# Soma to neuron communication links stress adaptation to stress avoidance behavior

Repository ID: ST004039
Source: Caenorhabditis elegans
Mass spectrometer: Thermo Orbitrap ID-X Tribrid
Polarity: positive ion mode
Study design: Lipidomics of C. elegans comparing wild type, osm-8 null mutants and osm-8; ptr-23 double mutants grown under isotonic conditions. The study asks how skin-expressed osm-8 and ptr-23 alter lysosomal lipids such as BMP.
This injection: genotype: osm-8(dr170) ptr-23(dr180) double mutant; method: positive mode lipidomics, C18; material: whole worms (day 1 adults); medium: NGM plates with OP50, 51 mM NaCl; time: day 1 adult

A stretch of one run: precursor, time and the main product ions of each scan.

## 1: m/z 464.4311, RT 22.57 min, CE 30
(74.0963 100)|(88.1119 18)|(252.4978 7)|(121.7345 7)|(144.8887 7)

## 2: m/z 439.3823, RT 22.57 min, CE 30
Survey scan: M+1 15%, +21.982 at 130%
(386.1387 100)|(99.8605 99)|(89.0595 97)|(208.1770 91)

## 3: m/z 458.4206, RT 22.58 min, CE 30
(88.1120 100)|(140.0023 25)|(332.9044 23)|(220.9206 22)

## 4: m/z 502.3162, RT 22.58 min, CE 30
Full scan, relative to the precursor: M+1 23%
(88.1120 100)|(99.1013 29)|(426.7880 28)|(220.1479 24)

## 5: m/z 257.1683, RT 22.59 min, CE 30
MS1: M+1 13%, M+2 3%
(257.1673 100)|(175.0905 12)

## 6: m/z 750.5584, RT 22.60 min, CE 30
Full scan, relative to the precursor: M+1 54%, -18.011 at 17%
(88.1119 100)

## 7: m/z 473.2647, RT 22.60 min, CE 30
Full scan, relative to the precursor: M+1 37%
(59.0605 100)|(181.4220 27)|(62.0593 27)|(54.5438 25)|(56.5501 24)|(276.7734 23)|(72.8323 23)

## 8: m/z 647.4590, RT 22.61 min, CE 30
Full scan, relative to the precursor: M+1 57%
(647.4626 100)|(106.2589 16)|(102.8260 13)|(300.3581 13)|(147.7743 12)|(310.8271 12)|(100.1813 12)

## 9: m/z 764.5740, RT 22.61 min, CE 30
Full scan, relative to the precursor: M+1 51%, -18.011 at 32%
(102.1275 100)

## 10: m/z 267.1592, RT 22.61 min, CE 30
(197.9562 100)|(177.5883 85)|(64.7652 78)|(179.6163 76)|(97.4576 75)|(103.7476 74)|(65.5493 74)

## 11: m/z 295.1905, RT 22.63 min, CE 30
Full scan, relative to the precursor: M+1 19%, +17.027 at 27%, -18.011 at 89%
(75.0726 100)|(82.6636 98)|(141.1510 96)|(78.8184 90)|(178.9717 89)|(231.3754 86)

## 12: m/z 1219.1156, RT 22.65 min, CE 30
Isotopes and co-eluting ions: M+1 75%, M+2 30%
(917.8073 100)|(945.8400 62)|(386.7710 51)|(377.3066 49)|(989.2856 42)|(134.8939 41)|(388.7357 39)

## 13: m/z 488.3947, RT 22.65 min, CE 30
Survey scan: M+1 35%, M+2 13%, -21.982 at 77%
(180.0126 100)|(146.4033 93)|(170.1055 92)|(287.8630 89)

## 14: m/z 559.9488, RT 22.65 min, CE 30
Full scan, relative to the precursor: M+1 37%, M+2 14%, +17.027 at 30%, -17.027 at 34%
(543.9005 100)|(456.8402 55)|(481.4958 54)|(454.4125 51)|(87.0443 50)|(397.8275 49)|(96.9672 43)

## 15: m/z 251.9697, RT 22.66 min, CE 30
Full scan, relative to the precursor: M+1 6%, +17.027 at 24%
(102.1270 100)|(69.7402 24)|(115.6702 21)|(85.6993 20)|(194.1190 18)|(88.1125 18)|(54.2504 17)|(50.8592 17)

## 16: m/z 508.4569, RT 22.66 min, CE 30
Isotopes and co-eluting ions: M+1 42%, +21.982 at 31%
(88.1120 100)|(151.0851 40)|(89.1145 36)|(340.7214 35)|(245.0788 33)|(70.0576 33)

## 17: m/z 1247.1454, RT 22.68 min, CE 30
(338.1603 100)|(699.5176 100)|(949.2693 96)|(337.7955 90)

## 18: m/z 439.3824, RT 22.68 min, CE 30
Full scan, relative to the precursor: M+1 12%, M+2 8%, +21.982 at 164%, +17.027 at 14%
(89.0598 100)|(133.0844 78)|(127.8763 67)|(88.1113 67)|(54.9303 65)

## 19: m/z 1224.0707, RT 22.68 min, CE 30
(1224.0696 100)|(939.7955 11)|(1208.2405 5)|(816.4510 5)

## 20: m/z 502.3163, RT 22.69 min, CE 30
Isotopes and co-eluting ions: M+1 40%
(88.1118 100)|(102.4608 23)|(477.0917 22)|(107.7611 21)|(139.2436 20)

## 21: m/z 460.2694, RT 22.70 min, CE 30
(159.0656 100)|(119.0854 93)|(383.3177 82)|(88.1123 35)

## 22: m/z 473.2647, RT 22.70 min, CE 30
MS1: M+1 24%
(59.0602 100)|(52.8148 20)|(113.6954 20)|(61.3721 19)|(158.2329 18)|(59.8630 18)

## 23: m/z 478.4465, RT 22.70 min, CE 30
(88.1119 100)

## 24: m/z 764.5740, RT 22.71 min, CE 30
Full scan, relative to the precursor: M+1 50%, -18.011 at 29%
(102.1276 100)

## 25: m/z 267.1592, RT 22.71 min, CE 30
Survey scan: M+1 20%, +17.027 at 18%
(186.5303 100)|(182.3889 91)|(176.9446 85)|(76.7559 82)

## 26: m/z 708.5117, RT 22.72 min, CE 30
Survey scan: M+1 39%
(495.2666 100)|(607.3915 60)|(551.3270 59)|(627.2847 43)|(554.7200 39)|(107.8873 38)|(493.5315 35)

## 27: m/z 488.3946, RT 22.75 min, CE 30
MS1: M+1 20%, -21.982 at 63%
(88.1118 100)|(315.7375 75)|(401.6552 67)

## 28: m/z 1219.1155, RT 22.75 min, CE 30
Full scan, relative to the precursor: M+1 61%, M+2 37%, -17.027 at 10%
(1204.6993 100)|(252.2200 97)|(842.4151 92)|(589.9700 90)|(961.6354 90)|(286.7532 89)|(224.9776 89)|(236.7858 85)|(255.9857 85)|(502.8823 85)|(174.0492 85)|(586.1700 85)|(655.2551 84)|(773.0399 84)

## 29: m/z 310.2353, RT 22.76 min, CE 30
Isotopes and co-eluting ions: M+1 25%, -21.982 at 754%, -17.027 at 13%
(310.2378 100)|(58.5611 52)|(54.5854 49)|(60.5333 48)|(150.0580 44)|(122.6469 41)

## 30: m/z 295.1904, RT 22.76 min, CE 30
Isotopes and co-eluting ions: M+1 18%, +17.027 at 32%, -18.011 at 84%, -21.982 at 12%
(251.4897 100)|(161.6561 97)|(159.2032 93)|(59.8364 93)|(162.6011 90)|(50.6210 90)|(134.1156 88)|(52.1394 88)|(168.3200 86)

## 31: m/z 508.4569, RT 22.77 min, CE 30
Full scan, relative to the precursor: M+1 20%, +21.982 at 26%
(88.1120 100)|(118.1221 46)|(490.3690 35)|(190.8818 34)|(319.1184 34)|(89.9460 33)|(119.8505 32)

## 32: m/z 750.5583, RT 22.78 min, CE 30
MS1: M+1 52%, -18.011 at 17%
(88.1120 100)

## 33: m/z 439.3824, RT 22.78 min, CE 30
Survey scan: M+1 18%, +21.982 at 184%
(133.0862 100)|(89.0594 76)|(88.1117 68)|(431.2915 64)

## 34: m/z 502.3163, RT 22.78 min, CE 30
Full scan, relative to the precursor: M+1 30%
(88.1120 100)|(102.1278 21)|(194.0536 17)|(405.6631 16)

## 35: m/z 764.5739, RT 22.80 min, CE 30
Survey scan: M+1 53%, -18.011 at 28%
(102.1276 100)

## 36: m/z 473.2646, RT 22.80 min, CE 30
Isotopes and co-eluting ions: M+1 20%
(59.0604 100)|(268.2639 27)|(64.0715 26)|(128.8922 26)

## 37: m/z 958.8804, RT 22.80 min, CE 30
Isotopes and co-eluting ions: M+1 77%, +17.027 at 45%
(240.6414 100)|(322.0888 87)|(133.0352 85)|(378.1213 82)

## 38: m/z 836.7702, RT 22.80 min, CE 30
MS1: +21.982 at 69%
(126.1460 100)|(120.8314 98)|(307.9450 96)

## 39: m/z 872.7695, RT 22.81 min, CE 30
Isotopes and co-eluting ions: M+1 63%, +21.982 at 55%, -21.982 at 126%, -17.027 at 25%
(754.8347 100)|(153.2897 86)|(143.6745 83)|(224.5713 79)|(189.2791 78)|(121.9484 76)|(120.0227 70)|(148.6275 69)

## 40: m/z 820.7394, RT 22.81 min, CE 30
(211.0432 100)|(86.6992 93)|(424.5150 85)|(89.2725 82)

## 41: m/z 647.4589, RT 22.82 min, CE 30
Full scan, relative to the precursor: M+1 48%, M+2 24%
(647.4584 100)|(343.9136 13)|(134.9397 13)|(90.0370 12)

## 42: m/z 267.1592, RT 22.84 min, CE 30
(60.8337 100)|(52.4422 99)|(110.7339 96)|(50.1537 95)|(89.2430 84)

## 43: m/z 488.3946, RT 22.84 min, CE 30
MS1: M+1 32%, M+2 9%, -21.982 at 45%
(53.4422 100)|(123.7910 96)|(337.2534 87)|(101.9458 87)|(62.2849 82)

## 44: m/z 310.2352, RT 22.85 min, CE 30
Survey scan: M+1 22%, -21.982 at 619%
(310.2390 100)|(110.7737 69)|(55.6673 68)|(294.2626 66)|(221.4695 65)|(263.1588 59)

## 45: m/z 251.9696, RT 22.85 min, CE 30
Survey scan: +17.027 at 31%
(102.1275 100)|(221.8085 21)|(53.0133 19)

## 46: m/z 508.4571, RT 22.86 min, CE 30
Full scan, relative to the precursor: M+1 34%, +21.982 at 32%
(88.1119 100)|(118.1223 52)|(473.2348 39)|(255.3212 37)|(62.0829 35)|(363.7357 34)|(69.0691 33)|(144.0905 30)

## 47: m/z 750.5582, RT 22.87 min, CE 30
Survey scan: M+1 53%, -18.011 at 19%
(88.1119 100)

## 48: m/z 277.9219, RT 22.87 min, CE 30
(107.9664 100)|(146.1542 71)|(137.0294 52)|(157.0187 48)

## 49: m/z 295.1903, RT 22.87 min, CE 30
(64.7777 100)|(71.9480 94)|(215.4025 91)|(156.5542 90)|(137.3812 83)

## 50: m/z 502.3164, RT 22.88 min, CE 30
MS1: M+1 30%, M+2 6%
(88.1120 100)|(53.3556 20)|(183.9510 19)

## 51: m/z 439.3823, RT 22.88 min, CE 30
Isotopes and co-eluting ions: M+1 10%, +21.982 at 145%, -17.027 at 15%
(89.0599 100)|(94.9544 82)|(237.9164 75)|(163.9604 74)|(74.0450 70)

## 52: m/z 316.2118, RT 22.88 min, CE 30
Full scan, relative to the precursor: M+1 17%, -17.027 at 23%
(316.2146 100)|(88.1118 85)|(78.0150 57)|(77.9217 56)|(235.8042 55)

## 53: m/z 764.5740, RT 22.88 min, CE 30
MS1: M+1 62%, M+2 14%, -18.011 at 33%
(102.1276 100)

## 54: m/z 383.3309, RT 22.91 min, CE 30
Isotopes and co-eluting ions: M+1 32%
(383.3309 100)|(56.9200 14)|(62.9816 13)|(108.9019 12)|(132.9261 12)

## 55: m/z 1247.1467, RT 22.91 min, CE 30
(379.4479 100)|(280.0230 99)|(170.1217 97)|(573.4614 93)

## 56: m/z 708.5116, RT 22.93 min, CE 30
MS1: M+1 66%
(551.3312 100)|(495.2675 87)|(607.3891 50)|(663.4492 31)|(143.8273 31)|(360.9512 29)|(154.8732 29)

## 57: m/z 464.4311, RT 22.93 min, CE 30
(74.0963 100)|(88.1118 13)|(195.4237 7)|(70.2342 7)|(125.7505 7)|(94.2563 6)

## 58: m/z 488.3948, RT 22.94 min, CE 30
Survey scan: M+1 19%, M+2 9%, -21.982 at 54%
(452.3033 100)|(88.1120 97)|(465.7186 92)|(153.0111 92)|(349.9439 92)

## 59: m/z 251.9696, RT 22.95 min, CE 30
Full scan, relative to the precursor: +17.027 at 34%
(102.1275 100)|(140.4367 22)|(56.3550 21)|(98.5158 20)|(51.0228 20)

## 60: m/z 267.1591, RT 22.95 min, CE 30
(62.8565 100)|(53.4358 94)|(52.4877 87)|(61.4652 85)|(259.7529 82)|(117.8720 78)|(111.2236 77)

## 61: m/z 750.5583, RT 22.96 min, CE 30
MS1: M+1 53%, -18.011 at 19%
(88.1120 100)

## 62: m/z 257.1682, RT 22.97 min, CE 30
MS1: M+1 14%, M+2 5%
(257.1681 100)|(175.0891 12)

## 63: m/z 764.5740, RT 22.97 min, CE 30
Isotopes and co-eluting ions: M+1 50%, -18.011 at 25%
(102.1276 100)

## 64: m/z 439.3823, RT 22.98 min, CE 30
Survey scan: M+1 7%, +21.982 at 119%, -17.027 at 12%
(89.0603 100)|(76.4809 75)|(107.0631 70)|(78.6494 70)|(91.9402 67)|(54.4155 63)

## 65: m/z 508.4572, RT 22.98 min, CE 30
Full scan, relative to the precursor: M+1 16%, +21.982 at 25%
(88.1119 100)|(118.1224 44)|(175.0626 41)|(482.1499 41)|(166.2144 38)|(444.7448 36)|(130.0022 34)

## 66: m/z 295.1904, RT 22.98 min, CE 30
(137.6790 100)|(255.7345 96)|(112.9439 87)|(54.3806 86)|(80.0037 83)

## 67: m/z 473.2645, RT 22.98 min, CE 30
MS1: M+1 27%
(59.0602 100)|(164.1981 31)|(58.9622 28)|(119.0572 27)

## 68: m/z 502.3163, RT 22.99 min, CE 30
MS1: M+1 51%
(88.1117 100)|(97.5639 26)|(65.5252 24)|(56.4337 23)|(58.2081 21)|(146.5614 20)|(88.1058 20)|(154.4624 20)

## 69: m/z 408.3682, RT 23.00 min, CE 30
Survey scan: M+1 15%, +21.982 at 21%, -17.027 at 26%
(325.5551 100)|(67.2256 97)|(195.1224 95)|(164.0733 92)|(60.7417 89)|(107.8090 87)|(73.0247 84)

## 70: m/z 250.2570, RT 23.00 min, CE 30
(132.1380 100)|(133.1422 69)|(118.1230 36)|(132.1271 24)|(119.1256 21)|(79.9087 15)|(136.1746 14)

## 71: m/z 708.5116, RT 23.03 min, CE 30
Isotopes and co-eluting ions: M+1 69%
(495.2661 100)|(607.3927 83)|(551.3251 48)|(258.9467 34)

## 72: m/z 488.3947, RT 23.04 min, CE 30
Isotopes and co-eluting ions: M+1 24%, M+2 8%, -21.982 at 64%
(272.9717 100)|(313.4660 95)|(96.3313 92)|(414.5690 86)|(355.9423 84)|(99.5760 80)|(378.9502 80)|(98.3645 76)

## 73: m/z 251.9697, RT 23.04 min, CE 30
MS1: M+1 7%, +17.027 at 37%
(102.1277 100)|(75.5589 18)|(233.3307 17)|(137.8353 16)|(213.3063 15)|(141.7298 14)|(50.2392 14)|(97.4480 14)

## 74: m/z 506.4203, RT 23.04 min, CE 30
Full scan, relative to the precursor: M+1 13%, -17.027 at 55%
(88.1119 100)|(337.2685 58)|(148.4084 56)|(208.9618 52)|(235.3162 50)

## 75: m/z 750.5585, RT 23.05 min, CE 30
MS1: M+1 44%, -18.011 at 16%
(88.1120 100)

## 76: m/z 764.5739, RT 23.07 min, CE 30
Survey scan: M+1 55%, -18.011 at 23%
(102.1277 100)

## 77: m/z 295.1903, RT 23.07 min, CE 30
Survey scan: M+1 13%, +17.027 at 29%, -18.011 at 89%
(266.3190 100)|(155.2982 98)|(78.6993 95)|(152.2868 90)|(271.1508 79)

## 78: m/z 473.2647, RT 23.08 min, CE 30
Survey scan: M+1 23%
(59.0603 100)|(102.1280 36)|(108.2985 35)|(431.5728 34)|(180.8167 32)

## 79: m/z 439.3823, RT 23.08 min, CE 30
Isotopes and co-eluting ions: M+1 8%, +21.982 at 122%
(89.0592 100)|(83.3389 60)|(55.3860 59)|(106.9110 58)|(126.6449 55)|(51.6311 51)|(140.5546 48)

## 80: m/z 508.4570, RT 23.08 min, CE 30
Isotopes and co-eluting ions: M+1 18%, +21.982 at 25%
(88.1119 100)|(396.6381 35)|(58.3643 33)|(288.2324 33)|(88.4493 33)|(67.6133 32)|(57.9541 31)

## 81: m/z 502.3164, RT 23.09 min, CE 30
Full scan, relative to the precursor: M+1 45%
(88.1119 100)|(58.9781 25)|(432.1491 25)|(383.9001 22)|(143.0350 20)

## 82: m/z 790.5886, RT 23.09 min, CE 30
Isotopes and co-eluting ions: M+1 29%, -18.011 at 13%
(133.0861 100)|(89.0596 76)|(184.0726 40)|(395.9082 36)|(87.1183 34)|(85.0890 30)

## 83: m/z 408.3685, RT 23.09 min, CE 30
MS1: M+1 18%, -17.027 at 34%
(171.9956 100)|(140.9605 96)|(136.7831 87)|(90.7437 86)

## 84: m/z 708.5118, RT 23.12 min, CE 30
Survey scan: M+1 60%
(551.3315 100)|(495.2683 83)|(607.3923 64)|(663.4572 48)|(562.8307 37)|(498.4749 35)|(302.0501 33)|(266.0620 32)

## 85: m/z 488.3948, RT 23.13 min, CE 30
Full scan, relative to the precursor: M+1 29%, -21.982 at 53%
(207.8014 100)|(474.1915 98)|(355.5972 93)|(135.8549 90)|(62.7005 88)

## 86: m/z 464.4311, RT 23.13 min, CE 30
(74.0963 100)|(88.1122 17)|(69.6183 7)|(111.3845 6)|(400.2697 6)|(170.3593 6)|(101.2893 6)|(58.8551 5)|(69.5206 5)

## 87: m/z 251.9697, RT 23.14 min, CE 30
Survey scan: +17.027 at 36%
(102.1274 100)|(132.1380 18)|(118.1225 18)|(148.1698 15)

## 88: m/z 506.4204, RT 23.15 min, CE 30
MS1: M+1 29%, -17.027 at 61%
(88.1122 100)|(122.0793 50)|(80.4583 43)|(112.2943 42)|(157.3096 41)|(212.3412 41)

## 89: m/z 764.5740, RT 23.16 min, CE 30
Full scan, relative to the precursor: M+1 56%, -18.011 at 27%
(102.1276 100)

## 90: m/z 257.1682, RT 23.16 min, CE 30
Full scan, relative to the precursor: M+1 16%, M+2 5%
(257.1675 100)|(200.8944 9)

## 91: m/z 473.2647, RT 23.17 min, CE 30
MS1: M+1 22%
(59.0603 100)|(66.0000 30)|(272.9004 29)|(89.0311 29)
